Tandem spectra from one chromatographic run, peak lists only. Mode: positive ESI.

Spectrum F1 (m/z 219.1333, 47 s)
-----
88.9361[28]
94.0672[43]
102.1092[38]
132.1001[90]
133.0826[23]
133.1045[36]
137.9818[50]
141.0012[36]
141.0909[29]
155.1165[8]
158.0618[31]
159.0907[29]
166.9766[35]
173.1295[29]
175.0874[31]
176.1177[100]
185.0934[11]
190.9567[29]
195.8973[52]
217.1042[29]
-----

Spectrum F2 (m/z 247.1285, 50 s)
-----
86.0944[29]
132.1053[38]
141.0978[29]
144.1032[38]
144.1223[31]
155.9990[34]
156.1281[52]
160.0950[28]
166.0888[36]
187.1068[61]
201.1208[30]
203.1159[26]
204.1258[17]
209.1034[44]
213.1038[32]
227.9419[22]
228.1280[29]
229.1226[47]
231.0589[30]
232.9271[23]
238.1165[26]
247.1272[100]
-----

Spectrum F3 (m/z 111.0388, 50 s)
-----
87.0043[41]
98.8926[19]
99.0144[100]
111.0428[62]
-----

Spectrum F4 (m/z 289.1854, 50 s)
-----
84.0792[39]
118.8444[4]
119.0482[54]
138.0914[24]
139.0486[38]
143.0788[34]
143.1169[35]
145.1048[63]
169.2136[36]
183.0999[35]
192.1891[49]
195.1160[42]
199.1688[55]
201.1375[31]
220.2671[4]
227.1532[22]
244.1205[35]
254.1513[12]
255.1506[43]
271.2173[41]
272.1566[37]
289.1877[100]
-----

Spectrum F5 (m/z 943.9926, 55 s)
-----
246.0998[20]
312.1357[21]
322.0687[17]
337.0554[14]
370.9937[13]
371.0358[13]
569.0200[18]
620.0495[21]
630.1539[17]
642.1674[17]
654.9607[22]
717.6847[14]
718.6170[19]
749.1832[13]
766.0140[13]
785.2806[19]
787.9235[18]
790.0341[14]
796.4169[16]
885.9432[18]
906.7919[13]
943.9894[100]
-----

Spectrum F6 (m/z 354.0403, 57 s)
-----
122.0911[54]
156.0734[46]
158.1166[49]
177.0128[46]
196.9641[38]
197.0641[39]
207.0130[47]
213.0457[35]
253.0180[41]
268.0364[45]
278.8544[52]
293.9247[30]
311.0723[36]
315.0752[55]
318.9971[25]
328.9115[35]
334.0365[40]
337.0170[100]
352.1440[17]
352.1738[50]
-----

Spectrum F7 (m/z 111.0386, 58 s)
-----
88.9304[37]
100.0247[100]
105.0141[97]
-----

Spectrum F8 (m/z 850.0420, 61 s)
-----
225.9384[47]
344.1064[46]
350.1212[48]
388.0716[41]
425.9247[41]
448.1527[51]
471.8654[40]
564.9442[46]
565.1190[45]
630.1437[54]
642.1420[37]
654.5484[50]
668.0134[50]
675.9701[38]
702.1599[39]
704.9070[47]
708.9028[41]
721.9299[50]
807.9981[100]
812.6217[49]
841.5494[52]
850.0433[55]
-----

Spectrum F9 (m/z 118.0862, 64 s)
-----
116.9656[23]
117.0589[15]
117.9683[17]
118.0870[100]
-----

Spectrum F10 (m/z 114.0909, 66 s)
-----
113.0651[34]
113.1010[47]
114.0898[100]
-----

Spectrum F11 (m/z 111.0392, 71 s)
-----
77.9975[98]
90.0079[100]
92.9857[100]
98.8848[49]
-----

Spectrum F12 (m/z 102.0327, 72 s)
-----
79.0156[40]
88.0228[66]
97.0275[100]
-----

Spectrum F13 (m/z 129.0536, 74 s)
-----
111.0417[100]
129.0569[100]
-----

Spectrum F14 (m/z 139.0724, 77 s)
-----
84.9594[100]
98.9539[23]
102.9710[54]
116.9665[31]
120.9789[50]
121.0412[39]
-----

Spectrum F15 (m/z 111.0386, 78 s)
-----
85.9524[7]
87.0006[62]
89.0260[100]
99.0132[82]
108.0157[49]
-----

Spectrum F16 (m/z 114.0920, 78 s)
-----
96.0800[29]
114.0909[100]
-----

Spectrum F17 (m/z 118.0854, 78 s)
-----
117.0912[23]
117.9597[13]
118.0673[21]
118.0868[100]
-----

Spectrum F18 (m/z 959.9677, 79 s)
-----
249.0587[25]
396.9923[32]
479.0174[22]
508.9169[24]
558.9403[28]
562.9282[23]
571.9017[24]
662.9720[24]
682.8926[22]
731.7159[21]
754.1751[22]
756.8307[29]
796.5902[29]
813.0749[24]
816.0139[25]
844.9955[28]
846.9441[25]
912.1689[25]
917.1410[20]
920.2562[26]
957.9948[22]
959.9599[100]
-----

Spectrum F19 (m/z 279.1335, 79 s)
-----
91.0557[43]
116.0737[88]
136.0723[100]
137.0747[32]
149.0197[16]
151.1214[32]
155.0890[31]
165.1243[28]
166.1015[33]
167.0380[30]
177.1132[31]
183.1671[19]
192.0898[16]
203.0874[30]
225.0785[32]
225.1471[19]
235.0434[27]
236.1480[31]
243.1056[20]
263.0992[29]
277.2300[24]
279.1296[20]
-----

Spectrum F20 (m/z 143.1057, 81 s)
-----
78.9855[77]
84.9564[84]
88.9491[73]
106.9399[81]
120.9799[61]
143.1094[100]
-----

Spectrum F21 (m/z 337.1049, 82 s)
-----
107.0674[42]
132.0821[76]
136.0758[90]
137.1283[75]
149.0586[30]
178.1095[88]
199.0846[56]
210.9588[98]
225.1442[80]
227.9359[64]
232.9301[100]
239.9544[39]
322.2684[85]
335.1783[70]
-----

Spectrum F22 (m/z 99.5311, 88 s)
-----
90.5254[100]
-----

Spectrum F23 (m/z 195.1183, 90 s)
-----
89.0579[64]
93.0699[100]
136.0804[81]
162.0478[71]
195.1218[78]
-----

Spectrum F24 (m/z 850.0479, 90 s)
-----
216.9458[45]
311.0233[35]
355.0898[42]
360.9388[55]
424.1215[32]
427.0003[54]
432.9155[35]
464.9815[35]
475.0621[37]
511.0495[35]
524.8300[39]
527.0548[52]
564.8734[32]
575.1249[32]
655.9512[60]
675.9952[50]
754.9072[45]
779.0813[51]
807.9901[100]
809.0007[43]
814.1243[50]
850.0408[35]
-----

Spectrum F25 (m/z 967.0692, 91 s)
-----
203.0876[13]
286.1079[14]
295.1017[15]
411.0049[18]
450.9473[13]
466.9169[12]
644.9410[18]
686.8834[11]
698.9661[15]
729.8515[16]
730.1899[14]
762.5953[12]
763.2488[16]
764.9523[11]
789.5089[15]
844.2045[12]
857.9841[11]
874.8420[12]
911.0470[23]
922.0018[100]
922.1633[13]
963.9174[14]
-----

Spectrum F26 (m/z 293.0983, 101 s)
-----
111.0826[25]
132.0650[41]
133.0641[36]
136.0712[29]
139.9784[4]
160.0587[100]
170.8259[4]
199.0622[36]
231.1254[44]
236.1359[26]
237.0838[29]
252.9864[21]
263.0961[28]
275.2313[35]
275.9474[34]
277.1088[25]
277.1574[28]
285.1437[25]
291.1638[29]
-----

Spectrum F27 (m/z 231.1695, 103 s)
-----
95.0829[7]
107.0859[13]
116.0652[12]
132.1002[31]
133.9277[5]
149.8436[11]
151.0750[11]
168.1009[13]
169.0843[12]
170.2081[1]
171.0572[14]
183.1080[11]
184.1166[22]
184.9850[12]
185.1662[15]
212.1790[16]
229.1560[11]
231.1684[100]
-----

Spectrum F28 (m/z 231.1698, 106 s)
-----
109.1197[9]
116.0673[9]
118.0828[7]
132.1013[11]
151.1068[8]
153.8216[13]
153.8808[3]
170.0836[13]
171.0650[7]
171.1066[9]
185.1604[11]
203.1697[10]
213.1618[11]
215.0000[8]
220.0635[12]
231.1692[100]
-----

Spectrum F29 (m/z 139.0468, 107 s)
-----
84.9573[35]
98.9539[20]
102.9666[100]
108.0363[25]
115.9688[40]
116.9657[22]
120.9777[28]
120.9846[27]
120.9920[54]
-----

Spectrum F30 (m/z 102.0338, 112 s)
-----
87.9992[10]
88.0234[100]
88.0682[5]
88.0924[29]
88.1148[14]
89.0128[15]
-----

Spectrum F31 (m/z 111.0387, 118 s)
-----
81.9473[7]
88.0197[68]
96.0039[80]
99.0112[100]
-----

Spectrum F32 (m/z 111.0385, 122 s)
-----
96.0079[100]
97.0372[88]
99.0133[77]
100.0187[36]
107.0242[78]
109.0928[22]
-----

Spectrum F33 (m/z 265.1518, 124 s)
-----
113.0588[22]
120.0801[100]
120.8314[9]
121.0840[55]
122.0846[19]
127.0947[24]
136.0504[21]
159.1232[15]
163.0491[24]
163.1201[22]
165.1806[13]
166.0940[16]
193.1219[21]
207.0961[22]
225.2786[6]
231.1648[19]
240.9256[9]
242.1490[26]
248.0842[15]
265.1491[52]
-----

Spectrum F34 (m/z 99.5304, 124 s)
-----
80.9445[100]
-----

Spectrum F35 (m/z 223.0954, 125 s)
-----
83.0216[24]
86.0951[30]
110.0584[26]
111.0470[23]
123.9278[13]
153.0141[16]
159.9719[23]
163.1125[26]
165.0171[21]
193.0390[31]
205.1240[11]
206.9845[29]
207.0932[24]
207.1419[11]
223.0928[100]
-----

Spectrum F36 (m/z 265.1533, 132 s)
-----
102.0588[23]
109.0698[42]
120.0782[31]
121.0826[26]
122.0734[23]
131.0491[35]
147.0760[29]
151.0358[29]
165.1600[29]
166.0826[100]
167.0945[35]
183.1109[36]
201.0809[25]
206.1100[23]
207.0558[31]
223.0846[16]
224.0894[16]
247.0485[32]
247.1132[37]
261.1551[24]
263.1410[28]
265.1512[52]
-----

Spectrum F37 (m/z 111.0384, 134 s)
-----
87.0040[100]
88.0278[32]
89.0560[10]
96.0098[28]
96.1345[3]
96.9862[19]
97.0352[34]
99.0112[34]
-----

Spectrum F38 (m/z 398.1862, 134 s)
-----
86.0944[68]
123.9188[58]
140.0889[74]
152.0931[59]
159.0703[52]
160.9866[55]
167.0675[100]
168.0780[73]
173.0938[77]
198.0664[60]
208.1414[60]
271.1502[57]
290.1783[64]
307.1611[57]
308.1957[79]
313.1040[54]
313.1759[63]
331.2011[65]
354.2360[56]
355.1420[74]
363.1324[96]
382.2350[66]
-----

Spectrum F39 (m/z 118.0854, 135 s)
-----
91.0557[28]
118.0849[100]
-----

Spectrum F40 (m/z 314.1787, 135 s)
-----
90.0587[56]
103.0403[97]
110.0645[59]
123.0771[44]
149.0557[100]
163.0996[56]
175.0635[48]
177.1132[66]
179.0471[58]
227.1740[48]
245.2272[48]
249.1371[45]
268.0330[44]
269.1179[47]
269.1642[53]
272.1757[56]
279.1386[49]
279.1962[50]
285.1469[44]
298.1247[45]
299.1897[45]
312.1828[48]
-----

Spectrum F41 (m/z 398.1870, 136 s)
-----
96.0604[40]
129.0970[45]
130.0995[44]
156.8193[47]
167.0715[90]
184.0704[44]
191.1431[50]
211.0626[64]
214.1234[43]
232.1326[66]
241.0888[50]
251.1209[55]
264.1125[55]
267.1127[63]
282.1636[55]
286.9995[43]
287.1342[41]
307.1157[45]
336.0703[47]
363.1512[75]
380.1584[50]
398.1909[100]
-----

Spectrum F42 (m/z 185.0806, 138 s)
-----
89.8683[15]
121.0675[16]
125.0567[16]
128.1434[20]
143.9934[13]
153.0522[35]
153.0804[10]
154.0616[18]
155.0643[22]
160.1328[10]
160.9867[24]
163.1124[11]
166.1349[19]
167.0787[18]
167.8098[7]
170.0551[15]
175.0610[17]
185.0831[100]
-----

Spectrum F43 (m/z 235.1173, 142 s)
-----
86.0944[38]
97.0646[42]
103.1342[37]
111.0440[100]
111.9454[7]
135.0805[39]
141.0884[27]
155.0742[43]
173.0793[79]
174.0865[29]
175.0847[30]
177.0842[35]
178.0936[19]
181.1281[45]
207.1389[45]
217.1067[78]
217.1409[55]
219.7541[11]
235.1167[39]
-----

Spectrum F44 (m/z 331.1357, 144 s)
-----
86.0981[3]
137.0539[2]
149.0573[13]
167.0715[3]
167.1101[3]
174.0735[3]
188.0693[3]
216.1005[3]
223.0938[3]
252.1808[3]
253.1224[3]
256.1201[3]
294.1566[3]
299.1522[3]
303.0397[2]
312.1568[3]
313.1044[3]
314.6661[3]
315.1353[3]
327.1079[3]
329.1448[3]
331.1372[100]
-----

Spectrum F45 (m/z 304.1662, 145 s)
-----
101.0572[46]
113.0588[51]
140.0325[53]
141.0955[55]
142.1175[66]
144.0770[51]
152.0467[51]
159.0910[92]
165.0529[50]
170.0525[44]
171.1153[56]
183.0542[69]
188.0698[82]
188.9865[49]
189.0712[67]
200.1267[57]
205.0934[100]
221.1207[56]
251.1306[48]
257.1678[58]
274.1440[54]
287.1372[67]
-----

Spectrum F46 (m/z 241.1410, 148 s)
-----
86.0999[28]
105.0651[22]
109.9332[21]
127.1013[32]
132.0752[14]
132.1046[39]
133.0549[23]
138.0540[24]
144.1074[37]
149.0974[21]
169.1825[12]
179.0339[28]
181.0424[16]
183.1025[17]
185.1851[17]
187.0374[26]
195.0632[17]
195.1381[9]
197.1262[71]
228.0469[15]
230.1049[27]
241.1404[100]
-----

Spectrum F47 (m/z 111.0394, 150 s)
-----
84.0774[52]
87.0062[92]
91.1089[8]
99.0109[100]
-----

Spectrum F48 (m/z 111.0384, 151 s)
-----
79.0170[68]
87.0000[90]
88.0253[52]
96.0106[100]
98.8729[18]
99.0127[83]
100.0088[70]
100.0346[53]
100.0525[13]
-----

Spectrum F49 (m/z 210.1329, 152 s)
-----
92.0601[47]
99.0429[51]
105.0345[53]
123.0750[54]
149.0622[100]
164.0943[60]
171.1015[38]
175.0926[62]
192.1049[46]
193.0859[39]
193.1246[49]
195.1493[46]
-----

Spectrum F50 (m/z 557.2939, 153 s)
-----
98.0621[37]
110.0708[76]
123.0441[30]
143.0812[32]
146.9160[31]
163.0439[37]
167.0689[52]
183.1456[47]
186.1278[48]
193.0858[33]
237.1695[32]
265.1508[33]
269.1050[33]
283.1413[41]
301.1125[46]
329.1327[46]
347.1472[49]
353.1686[37]
439.5045[32]
550.3157[34]
550.6256[40]
557.2937[100]
-----

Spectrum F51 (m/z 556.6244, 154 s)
-----
110.0710[32]
163.0743[25]
165.1319[20]
186.1207[49]
225.1561[19]
313.1443[20]
328.3600[21]
329.1386[21]
347.1447[46]
356.2368[19]
382.7133[21]
418.7344[19]
422.1421[22]
508.8900[20]
527.2783[20]
550.8858[20]
550.9465[19]
551.2878[35]
551.6263[21]
551.7073[26]
554.0444[21]
556.6226[100]
-----

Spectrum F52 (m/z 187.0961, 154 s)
-----
137.0235[19]
152.9746[42]
163.0032[42]
167.9771[57]
168.1060[42]
168.8775[14]
169.0877[37]
171.1006[100]
171.1221[52]
172.0023[12]
-----

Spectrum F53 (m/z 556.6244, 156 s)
-----
130.1042[38]
148.0821[40]
169.0481[43]
171.1170[37]
209.0948[41]
213.1647[41]
226.0639[38]
253.0927[40]
283.1566[70]
329.1315[60]
339.2047[48]
346.7149[37]
374.1670[55]
410.2234[44]
443.1881[43]
453.9368[45]
475.7470[37]
511.0091[40]
514.2814[40]
554.2974[37]
554.3536[39]
556.6234[100]
-----

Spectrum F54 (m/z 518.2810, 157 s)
-----
103.0596[20]
110.0714[21]
125.0612[26]
132.0989[49]
167.0818[22]
169.0999[21]
189.0848[43]
197.1316[20]
211.1436[19]
220.0990[25]
237.0685[24]
252.1523[24]
253.1003[19]
281.1350[22]
287.1513[21]
334.1455[19]
460.2825[29]
468.1205[22]
475.7601[22]
512.6102[23]
514.5114[25]
518.2807[100]
-----

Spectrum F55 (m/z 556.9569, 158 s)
-----
126.0636[55]
129.1035[51]
131.0492[47]
169.1205[44]
181.0853[100]
188.0638[58]
201.1375[48]
215.1342[45]
227.0723[54]
255.1195[48]
264.0966[62]
283.1398[45]
327.1725[47]
365.2115[65]
365.2382[46]
383.2309[50]
404.9659[54]
407.1411[46]
536.5076[47]
537.2814[52]
546.8110[69]
547.2899[53]
-----

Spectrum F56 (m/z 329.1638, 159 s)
-----
76.0399[60]
90.9210[63]
107.0509[62]
114.0671[46]
130.0452[56]
149.0601[100]
149.0898[51]
167.1459[54]
173.0566[50]
209.1551[49]
222.8146[50]
229.0747[50]
230.0717[48]
239.0990[47]
245.1494[48]
260.7891[51]
269.1016[48]
269.1407[64]
271.1142[49]
275.1355[74]
293.1447[54]
312.1847[54]
-----

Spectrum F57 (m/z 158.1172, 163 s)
-----
86.0963[100]
102.0569[60]
121.9703[35]
141.1144[70]
155.0668[50]
-----

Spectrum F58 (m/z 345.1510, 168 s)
-----
93.0738[15]
105.0325[22]
120.0742[15]
127.9004[17]
139.0743[13]
155.1063[13]
163.1098[14]
181.0508[18]
185.1652[14]
211.0713[34]
211.1349[18]
213.1626[17]
223.0729[15]
258.1122[18]
285.0798[15]
292.1214[16]
310.1207[14]
323.0539[13]
327.1904[17]
332.0701[17]
343.3066[13]
345.1519[100]
-----

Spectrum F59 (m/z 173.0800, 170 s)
-----
96.9569[14]
101.0612[22]
111.0400[32]
114.0905[17]
115.0864[19]
116.8504[19]
127.0745[10]
128.1434[16]
150.0140[18]
154.1201[17]
155.0668[30]
155.1014[16]
157.0909[15]
173.0783[100]
-----

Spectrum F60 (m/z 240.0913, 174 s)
-----
99.0448[22]
109.1051[21]
120.0802[34]
121.0835[46]
123.0418[20]
123.0815[24]
125.0989[20]
135.1358[25]
137.0561[18]
138.0400[28]
150.0626[16]
163.0736[20]
192.1035[16]
193.1033[100]
193.1327[38]
194.1008[14]
204.1228[18]
207.1308[16]
220.0900[16]
221.0775[20]
223.1200[20]
240.0891[28]
-----

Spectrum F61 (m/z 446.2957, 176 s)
-----
103.0725[31]
123.0418[27]
133.0828[28]
145.0425[30]
176.0487[32]
191.0333[26]
197.0422[32]
225.0845[26]
237.1664[33]
251.1242[30]
255.1441[26]
289.0779[28]
303.0880[32]
306.1655[31]
322.1576[33]
341.2176[29]
354.0931[30]
357.7204[28]
358.1454[27]
369.1915[26]
429.2681[100]
446.2993[49]
-----

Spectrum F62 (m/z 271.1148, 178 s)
-----
108.0860[13]
125.0968[16]
153.0952[14]
162.1466[14]
167.1333[11]
170.0837[15]
171.1197[16]
191.0912[15]
193.0473[14]
208.0699[14]
208.1158[18]
209.2272[10]
217.0806[14]
217.1275[11]
219.0975[13]
219.2034[12]
229.0749[13]
235.1259[12]
237.0269[13]
237.1788[14]
253.1636[12]
271.1128[100]
-----

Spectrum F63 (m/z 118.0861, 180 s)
-----
101.9706[2]
118.0869[100]
-----

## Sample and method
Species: Homo sapiens
Instrument: maXis
Study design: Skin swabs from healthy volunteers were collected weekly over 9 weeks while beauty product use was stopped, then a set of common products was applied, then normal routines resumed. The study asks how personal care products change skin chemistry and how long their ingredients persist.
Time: week 9
Clinical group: healthy
Material: skin swab, Face
Method: C18 positive ESI, maXis Q-TOF
Treatment: personal products resumed
Project: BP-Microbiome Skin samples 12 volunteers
